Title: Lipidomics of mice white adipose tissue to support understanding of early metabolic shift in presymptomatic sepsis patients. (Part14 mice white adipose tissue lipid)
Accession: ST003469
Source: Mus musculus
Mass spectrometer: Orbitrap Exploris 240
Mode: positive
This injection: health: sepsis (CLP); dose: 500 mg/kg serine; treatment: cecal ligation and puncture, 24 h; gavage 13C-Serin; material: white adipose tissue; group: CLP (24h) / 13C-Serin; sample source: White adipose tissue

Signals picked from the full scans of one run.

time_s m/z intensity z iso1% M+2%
342 698.499 2.1e6 1 47 -
342 923.499 8.6e5 1 54 -
342 742.538 3.4e6 1 39 9
342 664.551 1.9e6 1 48 -
342 750.543 1.3e6 1 57 -
342 754.565 9.7e5 1 50 -
342 454.426 8.9e5 1 34 -
342 812.523 7.4e5 - - -
344 596.489 5.0e6 1 44 -
344 608.489 3.3e6 1 40 -
344 610.504 4.7e6 1 40 -
344 742.245 2.2e6 1 72 55
344 636.520 1.5e6 1 47 -
344 802.536 1.2e6 - - -
345 575.371 5.6e6 1 37 -
345 688.527 2.1e6 1 44 -
345 784.525 9.0e5 1 42 -
345 708.554 3.5e6 1 50 13
345 437.399 8.8e5 1 36 -
346 836.199 1.2e6 1 80 63
346 666.566 8.1e5 1 51 19
348 732.497 1.4e6 1 45 -
348 765.585 9.9e5 1 28 -
348 686.470 8.0e5 1 43 -
348 480.442 4.1e6 - - -
348 463.415 1.8e6 - - -
349 485.397 1.8e6 1 34 -
349 508.473 2.5e6 1 35 -
349 536.504 2.0e6 1 33 9
349 522.488 1.4e6 1 37 -
349 968.260 1.2e6 1 96 86
349 225.221 1.1e6 1 17 -
349 501.371 8.2e5 1 31 -
350 689.560 5.7e6 1 46 14
350 682.481 3.9e6 1 44 11
350 912.197 2.8e6 1 84 70
350 481.445 1.3e6 - - -
350 626.536 1.0e6 - - -
350 570.474 8.9e5 1 40 -
350 914.544 8.5e5 1 76 31
350 433.404 7.2e5 - - -
351 510.453 1.1e6 1 34 -
351 940.229 8.5e5 1 84 72
351 858.482 7.5e5 1 61 31
351 653.476 7.5e5 1 35 -
351 405.373 2.1e6 1 27 -
351 648.520 1.0e6 1 43 -
351 677.474 8.4e5 1 47 -
351 538.483 7.4e5 1 36 -
352 672.517 1.5e6 1 45 -
352 371.101 9.8e5 - - -
352 840.611 7.7e5 1 59 21
353 652.551 2.0e6 1 45 -
353 670.479 1.6e6 1 36 11
353 662.512 4.2e6 - - -
353 596.489 2.7e6 1 37 -
353 601.444 1.2e6 1 43 -
354 570.546 6.6e6 1 40 9
354 535.412 3.8e6 1 36 10
354 461.436 1.9e6 1 33 -
355 514.483 4.0e6 1 35 6
355 556.531 4.0e6 1 38 9
355 497.457 2.6e6 1 37 9
355 368.389 1.1e6 1 33 -
355 869.554 7.7e5 1 56 20
355 540.499 7.1e5 1 55 -
355 792.554 4.5e6 1 55 15
355 764.581 2.3e6 - - -
355 663.515 1.8e6 - - -
355 459.420 9.1e5 1 37 -
355 451.415 8.8e5 1 33 -
355 555.510 7.3e5 1 42 17
356 517.903 7.7e5 2 81 -
357 726.567 5.1e6 1 50 17
357 691.434 1.3e6 1 52 -
357 675.460 3.2e6 1 44 -
357 698.536 2.6e6 1 45 30
358 762.180 3.4e6 1 68 56
358 752.559 2.9e6 1 52 9
358 692.522 2.1e6 1 38 12
359 445.404 8.8e5 1 34 -
359 463.415 1.9e6 1 35 -
359 593.158 1.1e6 1 62 43
361 678.567 2.8e6 1 46 -
361 650.536 1.6e6 1 42 -
361 627.460 1.3e6 1 46 -
361 503.371 9.7e5 1 33 -
362 622.504 4.1e6 1 45 -
362 702.569 3.9e6 1 51 -
362 667.434 1.0e6 1 52 -
362 498.416 8.5e5 - - -
363 651.460 2.3e6 1 44 -
363 670.480 2.2e6 1 39 11
363 674.537 2.2e6 1 50 -
363 598.504 8.2e5 - - -
364 480.441 2.8e6 1 39 -
364 522.488 1.5e6 1 38 13
364 508.473 1.5e6 1 36 -
364 225.221 9.0e5 1 21 -
364 788.522 3.2e6 1 52 15
364 477.430 2.3e6 - - -
364 784.583 1.7e6 1 43 -
364 685.187 1.3e6 - - -
364 485.397 1.2e6 1 38 -
364 828.552 1.2e6 1 53 -
364 802.537 7.9e5 1 50 -
364 585.413 7.3e5 1 48 -
365 702.214 2.5e6 1 67 47
365 580.457 2.0e6 1 43 -
365 856.585 1.8e6 1 62 24
365 686.187 1.1e6 1 71 37
365 595.136 8.3e5 1 54 44
366 788.560 3.5e6 1 53 -
366 494.457 1.2e6 - - -
366 631.492 1.1e6 1 50 -
366 790.595 9.7e5 - - -
366 819.573 7.8e5 - - -
367 833.589 1.8e6 - - -
367 752.520 8.9e5 1 48 -
367 640.494 7.5e5 - - -
368 815.213 3.1e6 - - -
368 734.571 1.7e6 1 56 20
368 818.569 1.5e6 - - -
368 629.475 1.3e6 1 35 -
368 764.519 7.3e5 1 44 -
368 624.520 6.4e6 - - -
368 738.507 2.4e6 1 39 19
368 652.551 2.3e6 1 56 -
368 680.583 1.7e6 1 52 -
368 359.028 1.0e6 - - -
368 268.978 9.1e5 - - -
368 878.575 8.2e5 1 42 -
368 325.237 8.1e5 - - -
368 645.448 7.6e5 1 41 -
369 892.300 5.1e6 1 73 56
369 832.585 3.3e6 - - -
369 871.180 3.0e6 1 78 76
369 597.492 2.1e6 - - -
369 411.383 2.1e6 1 25 -
369 891.277 1.6e6 - - -
369 851.336 1.6e6 - - -
369 856.207 9.6e5 - - -
369 426.322 9.6e5 2 67 -
369 853.357 9.3e5 - - -
369 212.566 7.1e5 - - -
370 774.564 3.2e6 1 41 -
370 816.214 2.4e6 - - -
370 817.213 2.1e6 1 65 34
370 851.166 1.9e6 - - -
370 355.070 1.9e6 1 31 19
370 203.086 1.6e6 - - -
370 299.062 1.3e6 1 21 -
370 601.444 1.2e6 1 62 -
370 877.262 1.1e6 - - -
370 371.101 7.8e5 1 40 -
370 851.633 1.4e6 2 129 -
370 857.202 1.3e6 1 82 -
370 760.524 8.3e5 - - -
370 445.120 7.6e5 - - -
371 865.268 7.6e5 1 65 -
372 625.523 2.9e6 - - -
372 672.520 1.2e6 - - -
372 793.586 8.6e5 - - -
373 596.489 5.1e6 - - -
373 758.445 8.1e5 - - -
374 742.478 1.7e6 1 44 14
374 573.413 5.4e6 1 37 -
374 589.387 3.8e6 1 38 -
374 610.505 2.4e6 1 41 -
375 634.504 1.3e6 1 40 -
375 461.436 1.0e6 1 28 -
375 626.216 3.7e6 1 58 39
375 648.520 2.6e6 1 42 -
375 708.497 2.0e6 1 45 -
376 582.473 3.0e6 1 37 -
376 449.399 1.2e6 1 34 -
377 395.388 3.0e6 1 29 -
377 730.245 2.4e6 1 58 48
377 435.382 1.0e6 1 29 -
377 653.476 8.8e5 1 39 -
377 685.187 4.0e6 1 68 42
377 595.137 3.3e6 1 50 38
377 751.584 1.3e6 1 37 -
377 778.536 1.2e6 1 42 -
377 413.400 9.0e5 1 27 -
377 723.143 8.9e5 1 68 54
377 744.261 7.3e5 - - -
378 890.575 1.3e6 1 62 16
379 411.383 5.1e6 1 30 -
379 804.552 9.7e5 1 48 -
380 726.531 1.4e6 1 57 -
380 681.471 1.0e6 1 43 20
380 563.465 8.8e5 1 45 -
381 836.199 2.0e6 1 77 63
381 433.365 1.5e6 1 28 -
381 776.559 1.1e6 1 60 -
381 643.433 1.0e6 1 43 -
381 845.554 8.8e5 1 43 -
381 456.441 7.7e5 1 31 -
381 548.465 4.3e6 1 34 6
